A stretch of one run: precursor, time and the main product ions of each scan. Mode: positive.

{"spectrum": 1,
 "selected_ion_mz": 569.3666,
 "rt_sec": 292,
 "MZ": [99.0481, 135.1234, 189.0204, 213.1310, 255.1737, 263.1582, 277.1747, 285.1732, 290.0834, 293.1693, 301.2124, 307.1096, 309.2069, 319.0367, 409.2857, 431.2499, 471.2390, 471.3037, 515.3024, 521.2963, 530.3539, 569.3720],
 "RelativeIntensity": [558, 596, 503, 434, 457, 403, 457, 480, 441, 488, 403, 395, 441, 403, 511, 434, 457, 418, 426, 410, 410, 999]}

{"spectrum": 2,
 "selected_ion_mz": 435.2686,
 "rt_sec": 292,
 "MZ": [139.0504, 141.0212, 209.1476, 226.9595, 229.1420, 237.1460, 243.0912, 251.1599, 285.1545, 291.0695, 298.8983, 364.1374, 371.1163, 375.1906, 399.2573, 401.2737, 405.8062, 417.2103, 417.2387, 433.1716, 433.2296, 433.2635],
 "RelativeIntensity": [999, 680, 733, 506, 706, 506, 666, 693, 800, 560, 573, 493, 493, 626, 560, 759, 653, 786, 746, 680, 720, 693]}

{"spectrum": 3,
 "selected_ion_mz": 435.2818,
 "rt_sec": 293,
 "MZ": [95.0609, 120.0798, 123.0475, 125.0949, 130.0850, 139.0504, 163.0679, 247.1152, 250.1526, 281.1970, 319.2070, 334.1967, 376.2154, 377.1182, 379.1090, 389.1806, 399.2635, 403.2472, 417.3929, 433.2542, 433.3038, 435.2844],
 "RelativeIntensity": [187, 180, 292, 197, 200, 333, 187, 224, 184, 190, 177, 170, 180, 166, 197, 177, 173, 177, 173, 214, 160, 999]}

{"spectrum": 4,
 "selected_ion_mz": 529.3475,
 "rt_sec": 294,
 "MZ": [117.0924, 125.1002, 200.9948, 209.1188, 254.1489, 283.1973, 284.2051, 309.1998, 343.0123, 384.8709, 401.2616, 434.1443, 466.8559, 469.1782, 470.1346, 476.2926, 477.3117, 491.4044, 493.3232, 509.3286, 516.2701, 529.3417],
 "RelativeIntensity": [444, 694, 518, 583, 509, 426, 481, 462, 426, 453, 462, 574, 490, 435, 435, 527, 564, 629, 453, 462, 490, 999]}

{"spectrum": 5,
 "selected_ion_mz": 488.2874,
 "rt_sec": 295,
 "MZ": [84.1059, 113.0621, 114.0981, 135.1164, 153.0865, 167.1061, 183.1387, 215.1206, 225.0796, 225.1154, 227.1298, 229.1329, 231.0628, 243.1469, 247.1996, 271.1543, 289.0888, 301.1019, 346.1527, 453.2552, 467.9476, 474.3770],
 "RelativeIntensity": [522, 440, 486, 559, 550, 449, 486, 578, 522, 477, 999, 467, 449, 678, 449, 486, 559, 467, 541, 779, 522, 632]}

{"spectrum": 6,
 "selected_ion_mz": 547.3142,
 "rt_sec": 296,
 "MZ": [121.0731, 129.0961, 143.1205, 153.0914, 195.1087, 221.1511, 231.0628, 239.1707, 247.1527, 283.1505, 311.0588, 369.1122, 378.2812, 389.2081, 412.2589, 413.2686, 431.2704, 447.2646, 509.3511, 510.3161, 529.3699, 545.3322],
 "RelativeIntensity": [794, 944, 794, 999, 931, 985, 725, 739, 807, 616, 903, 657, 616, 602, 616, 821, 849, 794, 616, 671, 780, 903]}

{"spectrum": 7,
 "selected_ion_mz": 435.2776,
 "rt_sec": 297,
 "MZ": [127.0757, 130.0691, 133.0997, 163.0476, 168.1098, 169.0855, 191.1004, 193.0870, 196.8564, 203.1056, 217.1401, 229.1600, 230.1149, 254.1648, 277.8799, 280.2344, 287.0609, 327.2232, 386.1199, 399.2709, 415.2472, 435.2773],
 "RelativeIntensity": [385, 357, 435, 314, 342, 385, 321, 314, 321, 450, 364, 335, 321, 350, 357, 435, 514, 371, 392, 350, 321, 999]}

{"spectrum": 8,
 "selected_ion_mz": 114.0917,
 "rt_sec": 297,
 "MZ": [94.0422, 114.0913],
 "RelativeIntensity": [161, 999]}

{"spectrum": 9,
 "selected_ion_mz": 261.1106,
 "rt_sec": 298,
 "MZ": [127.1074, 191.1087, 203.0603, 207.1371, 261.1097],
 "RelativeIntensity": [438, 289, 464, 131, 999]}

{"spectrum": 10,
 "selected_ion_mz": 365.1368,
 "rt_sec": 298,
 "MZ": [151.0738, 159.1218, 169.0777, 196.1291, 215.1848, 237.0021, 247.1621, 249.1555, 293.0841, 308.2777, 322.9936, 335.0949, 348.2084, 363.1806, 363.2577, 365.1357],
 "RelativeIntensity": [678, 358, 431, 458, 330, 376, 495, 623, 504, 403, 312, 541, 458, 532, 330, 999]}

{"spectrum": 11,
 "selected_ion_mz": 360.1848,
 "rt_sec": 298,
 "MZ": [99.0481, 105.0358, 106.0385, 123.1093, 125.0980, 151.9008, 163.0748, 164.0824, 183.1817, 186.0774, 187.1337, 187.1528, 211.1591, 273.1877, 297.1994, 307.1896, 307.2593, 324.2345, 325.1982, 342.2984, 358.2548, 358.3639],
 "RelativeIntensity": [356, 813, 426, 333, 465, 341, 999, 720, 527, 349, 372, 302, 387, 472, 325, 410, 302, 395, 503, 279, 318, 302]}

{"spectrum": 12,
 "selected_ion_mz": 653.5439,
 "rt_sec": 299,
 "MZ": [124.0551, 133.0859, 140.0667, 221.1216, 222.1278, 227.1631, 231.1262, 237.1030, 288.2882, 298.0739, 307.1339, 310.1548, 331.1328, 337.0993, 338.2703, 339.0566, 435.2758, 574.2129, 603.3993, 610.3583, 651.3459, 651.3854],
 "RelativeIntensity": [532, 331, 284, 367, 319, 367, 290, 349, 355, 313, 349, 355, 349, 307, 999, 296, 337, 378, 343, 319, 367, 473]}

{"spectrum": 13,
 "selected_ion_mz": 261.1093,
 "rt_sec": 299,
 "MZ": [86.9462, 95.0842, 107.1427, 143.0682, 147.0136, 163.1136, 174.1060, 183.1037, 189.1187, 207.1285, 225.1601, 243.1716, 259.2801, 261.1074],
 "RelativeIntensity": [54, 348, 54, 464, 464, 339, 339, 562, 446, 152, 339, 464, 339, 999]}

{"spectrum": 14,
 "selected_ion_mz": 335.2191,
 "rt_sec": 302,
 "MZ": [91.0777, 134.1084, 139.1130, 149.0549, 151.0957, 173.0923, 177.1117, 187.0385, 250.1273, 253.0123, 317.1855, 317.2174, 333.0781, 333.2015, 335.2225],
 "RelativeIntensity": [435, 760, 435, 376, 85, 435, 307, 461, 333, 145, 230, 478, 333, 350, 999]}

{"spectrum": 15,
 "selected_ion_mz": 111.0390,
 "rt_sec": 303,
 "MZ": [88.0231, 89.9996, 91.0266, 99.0105, 99.1253, 111.0377],
 "RelativeIntensity": [999, 838, 984, 764, 206, 940]}

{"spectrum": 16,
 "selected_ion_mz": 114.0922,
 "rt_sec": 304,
 "MZ": [81.6411, 114.0901],
 "RelativeIntensity": [121, 999]}

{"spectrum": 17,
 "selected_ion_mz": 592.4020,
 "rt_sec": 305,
 "MZ": [83.0463, 97.0639, 117.0946, 139.1108, 140.0643, 157.0971, 169.0984, 227.1335, 245.1411, 279.1207, 298.1495, 319.1857, 385.2649, 388.1773, 399.2771, 439.2913, 461.2589, 531.1323, 537.3348, 539.3370, 557.3547, 559.2963],
 "RelativeIntensity": [574, 689, 712, 586, 539, 666, 539, 666, 597, 735, 758, 712, 562, 574, 689, 689, 574, 655, 999, 609, 689, 609]}

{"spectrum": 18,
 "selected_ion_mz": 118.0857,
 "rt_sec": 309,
 "MZ": [118.0868, 118.1037],
 "RelativeIntensity": [999, 138]}

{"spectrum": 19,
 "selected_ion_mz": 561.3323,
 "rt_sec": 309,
 "MZ": [107.0871, 109.1044, 143.1062, 178.9553, 190.1316, 191.1224, 193.1588, 222.1574, 227.1282, 242.9640, 255.0498, 267.2501, 279.1638, 292.8867, 337.0993, 349.2404, 363.2425, 411.2787, 411.9482, 488.5485, 503.0937, 561.3375],
 "RelativeIntensity": [464, 456, 527, 392, 408, 496, 488, 480, 543, 400, 512, 384, 440, 527, 416, 424, 384, 440, 456, 431, 431, 999]}

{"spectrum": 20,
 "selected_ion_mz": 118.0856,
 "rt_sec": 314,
 "MZ": [98.8524, 98.9532, 99.0798, 118.0876],
 "RelativeIntensity": [27, 140, 49, 999]}

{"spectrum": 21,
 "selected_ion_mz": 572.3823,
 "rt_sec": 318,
 "MZ": [97.1010, 126.1050, 129.0960, 140.0666, 167.1112, 171.1051, 193.1587, 204.1807, 211.1301, 227.1316, 245.1477, 262.1432, 343.8264, 369.2195, 387.2331, 401.1779, 415.2262, 420.1794, 539.3461, 555.3458, 557.3348, 570.5697],
 "RelativeIntensity": [405, 391, 452, 351, 459, 439, 371, 398, 378, 999, 439, 358, 607, 985, 560, 358, 682, 358, 479, 364, 567, 425]}

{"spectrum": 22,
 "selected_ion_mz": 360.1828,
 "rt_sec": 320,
 "MZ": [93.0673, 95.0840, 105.0358, 121.0643, 155.1002, 163.0768, 164.8294, 181.0918, 211.1331, 217.1958, 226.9565, 227.1332, 228.1380, 280.1879, 319.1857, 322.2688, 327.2196, 334.9167, 352.1890, 358.2285],
 "RelativeIntensity": [215, 280, 490, 224, 355, 999, 275, 159, 266, 154, 215, 294, 215, 168, 266, 140, 294, 229, 103, 163]}

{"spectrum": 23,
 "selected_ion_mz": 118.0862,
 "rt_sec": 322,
 "MZ": [116.9699, 117.0279, 117.9783, 118.0848],
 "RelativeIntensity": [188, 61, 138, 999]}

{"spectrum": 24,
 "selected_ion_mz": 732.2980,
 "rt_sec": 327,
 "MZ": [125.0958, 157.0822, 159.1219, 177.0546, 199.0605, 203.1114, 239.1739, 261.8892, 283.1105, 283.1540, 284.1617, 291.1476, 328.1572, 395.2516, 409.3219, 423.2865, 426.8727, 437.1859, 539.0141, 697.3876, 729.3405, 730.4770],
 "RelativeIntensity": [266, 253, 245, 999, 232, 299, 257, 287, 228, 236, 354, 245, 236, 232, 228, 228, 236, 232, 261, 261, 236, 240]}

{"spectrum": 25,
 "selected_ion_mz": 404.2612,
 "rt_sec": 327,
 "MZ": [97.1031, 125.0967, 135.0032, 148.0254, 191.1390, 193.1561, 241.1672, 243.1191, 270.0360, 276.1562, 347.1744, 363.1480, 364.1754, 367.2510, 368.2535, 369.2222, 370.2513, 371.2350, 385.1324, 385.2729, 386.2216, 387.2387],
 "RelativeIntensity": [699, 527, 527, 481, 463, 409, 472, 372, 390, 463, 363, 427, 463, 427, 400, 999, 427, 527, 608, 400, 427, 899]}

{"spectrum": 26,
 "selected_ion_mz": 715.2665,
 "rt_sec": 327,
 "MZ": [118.0820, 145.0295, 145.0678, 159.0792, 177.0577, 185.1296, 207.1372, 211.1447, 247.1028, 255.1324, 279.2005, 293.1523, 323.1867, 351.2570, 369.2460, 380.1278, 481.3083, 505.3527, 574.3038, 630.7707, 711.4291, 713.5231],
 "RelativeIntensity": [410, 410, 581, 488, 999, 457, 395, 418, 395, 426, 395, 403, 426, 403, 418, 457, 410, 496, 457, 395, 403, 410]}

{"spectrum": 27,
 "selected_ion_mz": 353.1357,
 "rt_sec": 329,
 "MZ": [111.0817, 111.9635, 130.0533, 147.1125, 165.1255, 183.1064, 195.1004, 212.1945, 219.0572, 245.1462, 259.0625, 263.0743, 282.9966, 287.1586, 301.2019, 309.2278, 313.1062, 335.2223, 353.1371],
 "RelativeIntensity": [154, 19, 193, 151, 109, 225, 116, 173, 154, 190, 112, 186, 119, 42, 116, 125, 19, 157, 999]}

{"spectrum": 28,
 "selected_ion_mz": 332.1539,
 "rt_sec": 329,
 "MZ": [108.0872, 114.9448, 141.1298, 148.9881, 149.0610, 149.9876, 150.0679, 150.9876, 166.9980, 171.1010, 180.1514, 191.1169, 213.1396, 269.2603, 277.2143, 279.1805, 295.2239, 295.3585, 297.0212, 312.2661, 313.0710, 330.3159],
 "RelativeIntensity": [101, 81, 96, 999, 437, 108, 98, 78, 165, 89, 120, 76, 101, 137, 116, 101, 140, 93, 91, 86, 76, 145]}

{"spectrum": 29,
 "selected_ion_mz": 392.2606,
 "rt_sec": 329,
 "MZ": [111.0797, 123.1181, 143.1134, 151.1007, 173.0793, 175.0990, 186.0557, 197.0266, 201.1453, 213.1483, 231.1202, 268.1543, 279.1506, 281.2437, 282.2514, 291.1475, 320.2343, 355.2654, 356.2221, 357.2261, 376.2386, 382.1963],
 "RelativeIntensity": [620, 574, 444, 426, 518, 481, 407, 481, 435, 555, 500, 435, 444, 462, 583, 537, 500, 481, 518, 999, 537, 518]}

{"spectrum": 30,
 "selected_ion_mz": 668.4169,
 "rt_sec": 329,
 "MZ": [118.0884, 144.0293, 144.0519, 164.9570, 176.9558, 183.1037, 190.0932, 205.1192, 239.1323, 252.1216, 257.1431, 309.1719, 322.9222, 323.3653, 326.2007, 327.2038, 328.1992, 341.2400, 365.1296, 401.1581, 429.2416, 491.1418],
 "RelativeIntensity": [46, 47, 51, 52, 55, 46, 46, 55, 47, 61, 52, 46, 51, 46, 999, 147, 114, 48, 113, 57, 63, 47]}

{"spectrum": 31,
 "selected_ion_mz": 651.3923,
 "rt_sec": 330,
 "MZ": [125.1002, 140.0667, 183.1701, 209.1210, 212.1337, 214.1130, 255.1006, 257.1431, 261.1497, 309.1754, 326.2018, 327.2014, 328.1967, 341.2951, 365.1242, 384.1459, 409.1971, 415.2148, 473.2000, 519.2511, 630.4110, 649.4142],
 "RelativeIntensity": [145, 143, 151, 162, 164, 164, 143, 135, 148, 159, 999, 226, 167, 167, 135, 170, 135, 140, 140, 154, 135, 417]}

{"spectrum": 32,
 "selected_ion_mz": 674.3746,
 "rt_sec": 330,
 "MZ": [81.0709, 141.1085, 148.9876, 150.9854, 153.8598, 164.9557, 176.1132, 189.1297, 263.0388, 308.9604, 328.1912, 331.1556, 332.1548, 333.1579, 353.1355, 365.1240, 383.1435, 473.1168, 592.4574, 639.3365, 655.2965, 672.3063],
 "RelativeIntensity": [63, 59, 472, 59, 67, 82, 69, 58, 58, 82, 79, 999, 237, 134, 180, 122, 112, 112, 67, 76, 126, 249]}

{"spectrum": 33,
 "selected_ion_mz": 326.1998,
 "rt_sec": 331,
 "MZ": [109.0992, 144.0320, 151.1031, 163.1136, 173.1133, 183.1735, 191.0729, 201.2005, 209.1590, 217.1957, 245.7514, 256.1335, 261.0982, 263.2710, 268.2575, 279.2003, 291.1938, 292.1999, 307.1478, 307.2049, 311.1928, 311.2257],
 "RelativeIntensity": [183, 638, 179, 269, 240, 999, 244, 226, 226, 183, 215, 215, 226, 229, 240, 279, 519, 179, 193, 215, 236, 215]}

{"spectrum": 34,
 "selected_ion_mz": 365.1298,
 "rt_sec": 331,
 "MZ": [123.0421, 199.1333, 207.1371, 217.1898, 219.2043, 236.1459, 239.1297, 250.1400, 252.1278, 257.1048, 257.1387, 257.1497, 258.1450, 263.0839, 275.1516, 293.1547, 310.2108, 347.1104, 348.1416, 363.2084, 363.3258, 365.1305],
 "RelativeIntensity": [471, 415, 396, 537, 471, 519, 754, 537, 603, 547, 754, 820, 481, 584, 481, 519, 519, 452, 396, 500, 452, 999]}

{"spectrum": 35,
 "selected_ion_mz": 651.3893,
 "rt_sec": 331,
 "MZ": [121.0643, 139.1084, 144.0352, 202.1095, 208.0536, 308.2936, 325.2770, 326.1989, 327.2037, 337.1468, 338.1038, 340.2859, 344.3222, 345.3252, 347.1186, 385.1478, 388.6748, 461.2887, 489.2782, 617.7819, 649.3615, 649.4222],
 "RelativeIntensity": [194, 266, 244, 212, 216, 251, 180, 999, 420, 198, 277, 198, 381, 536, 223, 190, 194, 212, 212, 259, 251, 216]}

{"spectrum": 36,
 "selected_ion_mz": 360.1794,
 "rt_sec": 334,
 "MZ": [107.0667, 111.0525, 125.0958, 149.0600, 163.0790, 171.1157, 189.1161, 201.1443, 215.1217, 227.1273, 261.1884, 274.1086, 286.2601, 295.1845, 308.3093, 325.1945, 341.1264, 341.1925, 343.2227, 343.2403, 343.2527, 344.2471],
 "RelativeIntensity": [434, 426, 400, 513, 999, 426, 495, 981, 400, 408, 443, 591, 599, 417, 452, 434, 426, 400, 478, 339, 426, 443]}

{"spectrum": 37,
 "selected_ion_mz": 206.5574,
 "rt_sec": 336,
 "MZ": [105.0342, 106.9247, 152.9390, 164.9774, 179.0023, 179.1815, 195.0504, 197.0169, 198.8026, 204.0587],
 "RelativeIntensity": [999, 243, 215, 292, 447, 132, 337, 221, 425, 381]}

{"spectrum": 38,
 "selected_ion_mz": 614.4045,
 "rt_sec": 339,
 "MZ": [125.0956, 131.1550, 132.1015, 133.1065, 142.9421, 143.1061, 155.1124, 168.0633, 198.2169, 245.1346, 264.2731, 282.2791, 283.2829, 299.1077, 300.2878, 301.2940, 351.2082, 377.2801, 404.1895, 531.3151, 595.3602, 606.4401],
 "RelativeIntensity": [272, 276, 208, 280, 220, 204, 220, 238, 254, 204, 250, 999, 310, 227, 670, 303, 216, 227, 223, 208, 276, 235]}

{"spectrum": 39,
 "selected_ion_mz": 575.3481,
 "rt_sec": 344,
 "MZ": [153.1013, 165.0949, 210.1176, 223.1304, 228.1320, 253.1991, 309.2069, 321.1884, 339.2124, 345.1622, 351.2607, 353.2205, 367.2470, 373.2255, 401.3095, 405.2257, 451.3268, 521.3779, 524.3636, 527.3458, 573.1846, 573.3815],
 "RelativeIntensity": [837, 720, 881, 822, 866, 852, 984, 852, 734, 720, 925, 808, 734, 999, 866, 778, 837, 808, 793, 749, 910, 808]}

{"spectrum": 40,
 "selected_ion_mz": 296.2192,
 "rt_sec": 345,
 "MZ": [119.0841, 158.9587, 167.0726, 186.0529, 192.0055, 193.1642, 197.1465, 209.1446, 271.9601, 277.2108, 294.2286, 296.2233],
 "RelativeIntensity": [999, 628, 548, 790, 677, 758, 564, 725, 628, 660, 370, 709]}

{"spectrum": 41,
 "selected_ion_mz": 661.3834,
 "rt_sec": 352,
 "MZ": [137.1342, 167.1061, 193.1173, 207.1085, 211.0811, 234.0702, 243.1748, 274.9747, 283.1772, 292.1973, 349.1958, 356.1883, 357.8448, 363.1516, 421.2886, 438.3379, 443.0954, 449.2681, 625.4102, 628.3563, 634.3853, 646.4236],
 "RelativeIntensity": [666, 525, 596, 686, 616, 636, 565, 565, 555, 504, 596, 555, 515, 999, 545, 535, 706, 535, 525, 565, 525, 605]}

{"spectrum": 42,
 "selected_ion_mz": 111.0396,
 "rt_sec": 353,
 "MZ": [79.0166, 82.0313, 88.0265, 88.9991, 98.0259, 102.0340, 106.0098, 109.0400],
 "RelativeIntensity": [165, 787, 470, 787, 999, 729, 776, 740]}

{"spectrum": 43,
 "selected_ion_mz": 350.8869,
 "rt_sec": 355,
 "MZ": [90.9773, 133.0836, 158.9739, 181.1266, 186.8320, 221.1423, 225.1542, 239.2999, 251.7776, 262.1561, 280.9004, 284.9161, 300.9156, 302.1860, 308.1625, 334.1676, 335.2223, 335.8705, 349.1661, 349.2330],
 "RelativeIntensity": [600, 587, 437, 562, 75, 999, 712, 75, 75, 512, 787, 337, 612, 200, 287, 150, 574, 674, 450, 600]}

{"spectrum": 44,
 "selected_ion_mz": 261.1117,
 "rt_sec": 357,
 "MZ": [144.1473, 161.1241, 203.8939, 226.0260, 258.8897, 261.1097],
 "RelativeIntensity": [357, 250, 321, 285, 193, 999]}

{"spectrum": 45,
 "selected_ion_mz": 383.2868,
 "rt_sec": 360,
 "MZ": [84.0439, 129.0647, 130.0487, 148.0616, 207.1514, 219.2072, 221.1511, 222.1455, 254.2471, 254.2757, 262.3203, 274.2071, 315.1974, 323.1079, 325.1443, 348.1861, 366.1581, 366.2189, 368.2456, 369.0586, 381.2680, 383.2839],
 "RelativeIntensity": [245, 717, 999, 313, 362, 368, 362, 239, 325, 300, 313, 276, 227, 245, 227, 270, 343, 423, 392, 288, 288, 834]}

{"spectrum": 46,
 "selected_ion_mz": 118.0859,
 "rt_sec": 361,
 "MZ": [87.8606, 118.0865],
 "RelativeIntensity": [137, 999]}

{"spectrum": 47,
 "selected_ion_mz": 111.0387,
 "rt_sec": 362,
 "MZ": [87.0055, 88.0247, 96.0087, 99.0105, 100.0319, 105.0133],
 "RelativeIntensity": [663, 655, 999, 529, 672, 411]}

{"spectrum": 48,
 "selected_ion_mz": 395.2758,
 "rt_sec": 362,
 "MZ": [142.9398, 163.0578, 181.0704, 211.9861, 229.0817, 313.1695, 325.1408, 326.1452, 327.0829, 335.2696, 337.1796, 349.1624, 351.2680, 361.2448, 362.2468, 377.2572, 379.2600, 379.3081, 393.2541, 393.2670, 393.2790, 395.2769],
 "RelativeIntensity": [390, 430, 422, 382, 349, 430, 374, 325, 593, 341, 317, 406, 382, 430, 341, 528, 374, 333, 374, 317, 463, 999]}

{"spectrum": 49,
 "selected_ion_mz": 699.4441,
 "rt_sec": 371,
 "MZ": [95.0531, 95.0842, 143.1039, 148.9871, 163.0754, 181.1025, 200.1839, 292.0334, 336.1729, 339.1903, 359.1869, 365.1394, 365.1660, 431.3240, 434.3224, 461.3400, 555.6774, 582.4500, 618.3109, 680.4404, 697.4156, 699.4482],
 "RelativeIntensity": [244, 216, 275, 291, 208, 224, 260, 224, 212, 205, 201, 220, 283, 263, 299, 205, 256, 216, 232, 260, 205, 999]}

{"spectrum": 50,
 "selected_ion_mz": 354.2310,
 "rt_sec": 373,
 "MZ": [90.9754, 95.0861, 109.1008, 123.1207, 127.0735, 144.0336, 195.1282, 199.0745, 211.2046, 212.2044, 217.1401, 227.1302, 228.1410, 228.2311, 243.2121, 245.2314, 262.2109, 296.2920, 299.1630, 320.1205, 339.2527, 354.2326],
 "RelativeIntensity": [171, 204, 136, 181, 168, 298, 246, 236, 999, 181, 145, 158, 246, 142, 194, 155, 155, 294, 136, 188, 142, 340]}

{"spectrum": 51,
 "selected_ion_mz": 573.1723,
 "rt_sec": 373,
 "MZ": [97.0658, 118.0927, 119.0821, 125.0958, 167.1395, 175.0464, 186.1181, 248.8057, 275.2155, 302.9330, 303.2306, 314.2012, 337.0958, 344.1142, 361.2072, 390.8217, 461.1523, 503.2544, 510.4106, 511.1327, 549.2109, 573.1743],
 "RelativeIntensity": [148, 145, 192, 151, 148, 145, 177, 160, 157, 157, 151, 168, 160, 250, 165, 200, 142, 148, 163, 195, 151, 999]}

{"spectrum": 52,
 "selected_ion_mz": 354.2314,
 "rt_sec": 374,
 "MZ": [107.0748, 109.1043, 110.1054, 122.0704, 123.1181, 133.9634, 144.0324, 151.1104, 180.1006, 211.2106, 213.1831, 227.1288, 228.2370, 229.2174, 247.2277, 263.0916, 309.2068, 313.2926, 323.3116, 330.1857, 335.2986, 337.2074],
 "RelativeIntensity": [423, 652, 319, 395, 333, 305, 895, 312, 312, 999, 340, 395, 340, 381, 361, 562, 278, 305, 465, 319, 361, 312]}

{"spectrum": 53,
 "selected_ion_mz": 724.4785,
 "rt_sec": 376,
 "MZ": [144.0328, 173.1395, 264.0941, 275.1791, 285.1308, 354.2312, 354.2849, 355.2314, 355.2959, 365.1378, 367.1526, 372.2582, 381.1103, 381.1689, 382.1144, 382.2701, 383.1256, 393.1503, 464.2308, 465.1908, 525.2932, 635.4471],
 "RelativeIntensity": [99, 88, 100, 86, 91, 999, 88, 378, 90, 264, 90, 103, 876, 313, 191, 88, 120, 128, 97, 86, 88, 99]}

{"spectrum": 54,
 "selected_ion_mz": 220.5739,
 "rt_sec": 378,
 "MZ": [90.0147, 104.0662, 105.0341, 106.0364, 107.8744, 160.9878, 163.0745, 175.0033, 179.0020, 197.0067, 198.0128, 209.0626, 215.0244, 218.0652],
 "RelativeIntensity": [527, 48, 999, 551, 328, 703, 559, 599, 607, 368, 360, 895, 368, 488]}

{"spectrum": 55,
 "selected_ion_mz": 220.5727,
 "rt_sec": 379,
 "MZ": [105.0314, 105.0887, 145.1251, 148.0180, 160.9889, 163.0755, 164.0772, 178.9989, 182.9960, 189.0394, 197.0075, 199.0127, 209.0710, 209.1360, 211.0608, 215.0243, 215.1992, 218.0724],
 "RelativeIntensity": [999, 145, 555, 51, 359, 350, 102, 615, 478, 555, 563, 410, 495, 94, 487, 393, 162, 623]}

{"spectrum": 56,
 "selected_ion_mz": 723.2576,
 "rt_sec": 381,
 "MZ": [163.1111, 179.0643, 207.9418, 224.1053, 293.2134, 301.2260, 365.1373, 366.1414, 380.2982, 381.1109, 381.7339, 382.1191, 383.1090, 383.1646, 383.3098, 493.3585, 516.8168, 544.3809, 675.3059, 702.4623, 705.7117, 721.3178],
 "RelativeIntensity": [179, 250, 222, 306, 172, 204, 426, 295, 186, 999, 239, 295, 320, 267, 179, 176, 211, 183, 324, 211, 190, 193]}

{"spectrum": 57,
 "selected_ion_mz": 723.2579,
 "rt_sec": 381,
 "MZ": [125.0958, 169.1166, 201.1499, 218.1960, 249.9547, 283.1573, 316.8036, 340.1650, 366.1469, 379.2562, 381.1086, 381.1610, 381.2682, 381.3186, 382.1113, 383.1148, 443.3048, 483.2771, 547.3676, 595.0491, 639.4426, 654.4495],
 "RelativeIntensity": [157, 173, 163, 153, 183, 157, 160, 199, 166, 160, 999, 415, 166, 170, 248, 219, 173, 202, 163, 153, 196, 170]}

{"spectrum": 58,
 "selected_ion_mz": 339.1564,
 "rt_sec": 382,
 "MZ": [109.0982, 142.9374, 152.1558, 157.1021, 163.0756, 163.0959, 207.7585, 287.2328, 320.2842, 321.3025, 336.6981, 337.0922, 337.2053],
 "RelativeIntensity": [689, 999, 758, 999, 689, 878, 103, 827, 551, 964, 482, 723, 809]}

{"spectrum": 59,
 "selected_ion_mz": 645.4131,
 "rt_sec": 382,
 "MZ": [113.0621, 120.9550, 140.0644, 169.1011, 174.1114, 184.0762, 229.1330, 238.2218, 303.1994, 316.2130, 317.1769, 318.1795, 335.1880, 339.1538, 352.3084, 355.1275, 365.1347, 369.1581, 370.1610, 431.2870, 466.1519, 547.3536],
 "RelativeIntensity": [261, 329, 216, 238, 227, 235, 227, 238, 201, 216, 999, 420, 227, 333, 227, 204, 246, 284, 208, 212, 197, 204]}

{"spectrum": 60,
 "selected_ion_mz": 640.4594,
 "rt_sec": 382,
 "MZ": [107.0522, 120.9572, 189.1625, 229.1631, 239.1431, 241.1826, 259.0082, 263.1937, 293.2101, 295.0887, 301.1951, 306.1628, 312.1432, 312.2215, 339.1465, 343.1560, 343.2260, 365.1364, 419.3407, 466.1476, 607.4349, 638.3951],
 "RelativeIntensity": [255, 219, 192, 231, 247, 243, 215, 239, 215, 231, 294, 212, 270, 999, 341, 204, 212, 787, 204, 274, 251, 321]}

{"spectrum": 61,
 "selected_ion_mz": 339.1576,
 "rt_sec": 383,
 "MZ": [103.0385, 109.0649, 114.1023, 142.9332, 158.8235, 160.9450, 217.1547, 227.9698, 239.2444, 251.9700, 294.0275, 321.3130, 337.0954, 337.2051, 339.1572],
 "RelativeIntensity": [446, 116, 54, 455, 54, 277, 285, 54, 437, 375, 330, 384, 776, 268, 999]}

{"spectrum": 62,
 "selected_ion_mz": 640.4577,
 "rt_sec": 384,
 "MZ": [107.0871, 139.1143, 149.0938, 191.1032, 201.0258, 206.9569, 278.1716, 281.0869, 297.8852, 306.0340, 312.2267, 333.7316, 338.1001, 339.1532, 343.2259, 365.1358, 431.3157, 436.8159, 455.3434, 471.3207, 525.3161, 608.2875],
 "RelativeIntensity": [298, 408, 366, 356, 293, 350, 261, 350, 277, 277, 999, 261, 261, 471, 298, 293, 319, 298, 314, 251, 256, 261]}

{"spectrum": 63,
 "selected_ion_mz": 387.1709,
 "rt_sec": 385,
 "MZ": [114.0896, 125.0935, 129.0622, 130.0510, 136.9224, 147.0627, 154.9310, 190.9575, 235.1724, 239.2599, 256.0444, 296.1790, 333.1291, 338.3012, 341.1886, 346.7076, 351.1447, 351.1680, 369.1585, 371.1582, 384.3445, 385.3168],
 "RelativeIntensity": [194, 444, 278, 518, 453, 462, 555, 805, 453, 370, 435, 231, 407, 231, 416, 555, 435, 453, 999, 453, 305, 389]}

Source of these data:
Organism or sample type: Homo sapiens
Mass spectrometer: maXis
Study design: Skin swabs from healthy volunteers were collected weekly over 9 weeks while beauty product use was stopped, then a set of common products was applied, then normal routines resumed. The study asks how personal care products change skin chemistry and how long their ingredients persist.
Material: skin swab, Foot
Time: week 9
Method: C18 positive ESI, maXis Q-TOF
Clinical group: healthy
Treatment: personal products resumed
Dataset: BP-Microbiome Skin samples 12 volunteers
